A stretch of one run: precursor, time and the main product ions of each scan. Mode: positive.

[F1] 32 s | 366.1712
vs [> 50 %]	203.106
s [15–50 %]	136.078, 366.173, 233.131, 261.127
m [4–15 %]	110.073, 251.153, 223.157, 204.109
w [≤ 4 %]	91.055, 234.134, 262.131, 119.050, 348.162, 185.095, 178.137, 137.079, 281.156

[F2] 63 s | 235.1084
vs [> 50 %]	120.081, 235.110
s [15–50 %]	207.113
m [4–15 %]	110.070, 162.090, 116.070, 121.086, 217.107, 86.099
w [≤ 4 %]	118.065, 189.099, 156.077, 91.053, 113.037, 132.079, 144.085, 147.118, 144.059, 208.119, 119.074, 84.043

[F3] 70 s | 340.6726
vs [> 50 %]	245.114, 110.071, 266.126
s [15–50 %]	323.147, 155.093, 86.096, 305.136
m [4–15 %]	249.100, 227.102, 299.172, 288.107, 248.111, 246.120, 221.102, 129.103, 84.044, 148.060, 260.114, 111.075, 93.044, 267.128, 101.068

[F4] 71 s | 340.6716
vs [> 50 %]	110.071, 245.113
s [15–50 %]	155.092, 323.146, 266.125, 86.095
m [4–15 %]	305.134, 288.107, 227.105, 249.097, 246.116, 324.150, 267.126, 221.102, 186.088, 271.174, 111.073, 299.172, 84.080, 123.053, 287.127, 248.112

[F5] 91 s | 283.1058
vs [> 50 %]	197.123, 84.079, 130.063, 86.093, 173.129
s [15–50 %]	164.013, 98.061, 251.121, 257.206, 110.070, 125.114, 157.078, 204.110, 274.998, 154.062, 235.074, 267.132, 180.004, 205.140, 84.958, 116.067, 235.117

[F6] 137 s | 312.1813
vs [> 50 %]	195.106, 167.112, 139.118
s [15–50 %]	272.127, 120.076, 183.119, 122.091, 110.067, 200.144, 112.082, 86.093
m [4–15 %]	196.111, 284.188, 129.098, 116.065, 84.078, 213.077, 227.107, 229.149, 153.096, 140.118, 83.057

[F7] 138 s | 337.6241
vs [> 50 %]	244.089, 143.094
s [15–50 %]	147.052, 233.090, 130.029
m [4–15 %]	171.085, 261.081, 136.053, 227.066, 245.093, 84.030, 144.098, 268.123
w [≤ 4 %]	234.092, 115.067, 101.055

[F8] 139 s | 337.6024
vs [> 50 %]	244.073, 143.085
s [15–50 %]	147.043, 171.074, 233.075, 130.020, 261.064
m [4–15 %]	227.051, 136.044, 245.076, 84.025, 120.053, 144.090, 86.076, 268.105, 129.073, 166.049
w [≤ 4 %]	229.102, 272.072, 115.061, 172.077, 198.076

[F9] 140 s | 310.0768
vs [> 50 %]	244.094, 104.022
s [15–50 %]	217.070
m [4–15 %]	147.069, 245.076, 84.056, 120.045, 226.089, 286.082, 130.048, 129.064
w [≤ 4 %]	105.025, 199.057, 106.017, 310.077, 300.084, 218.073, 201.046

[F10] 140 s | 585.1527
vs [> 50 %]	344.081
s [15–50 %]	585.153, 242.080, 345.084
m [4–15 %]	86.071, 227.037, 226.053, 199.049, 486.113, 131.079, 229.051, 197.072, 325.092, 438.143, 214.092
w [≤ 4 %]	148.017, 84.019, 115.053, 225.057, 101.041, 198.066, 183.059

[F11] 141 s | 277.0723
vs [> 50 %]	211.069, 86.065, 244.043, 130.003, 84.014
s [15–50 %]	183.084, 227.022, 169.074, 147.024, 197.059
m [4–15 %]	212.072, 84.049, 136.027, 129.056, 101.034, 190.072, 98.023, 245.045, 215.061, 115.047, 102.017, 184.085

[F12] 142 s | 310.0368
vs [> 50 %]	244.063, 104.009
s [15–50 %]	120.030, 84.045, 217.042
m [4–15 %]	147.051, 245.059, 129.048, 245.028, 130.031, 226.060, 286.045, 116.022, 106.005, 201.040
w [≤ 4 %]	218.045, 86.059, 105.012, 278.998, 101.064, 199.029, 206.015

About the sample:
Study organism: Homo sapiens
Instrument: maXis
Study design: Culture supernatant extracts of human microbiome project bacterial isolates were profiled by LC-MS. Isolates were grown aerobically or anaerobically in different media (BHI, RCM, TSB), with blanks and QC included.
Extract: SPE, 100% methanol elution
Setting: anaerobic
Medium: tryptic soy broth
Material: culture supernatant
Method: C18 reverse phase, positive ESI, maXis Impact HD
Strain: Bifidobacterium adolescentis L2-32
Dataset: HMP cultures full set
Keywords: bacteria, cultures, gut
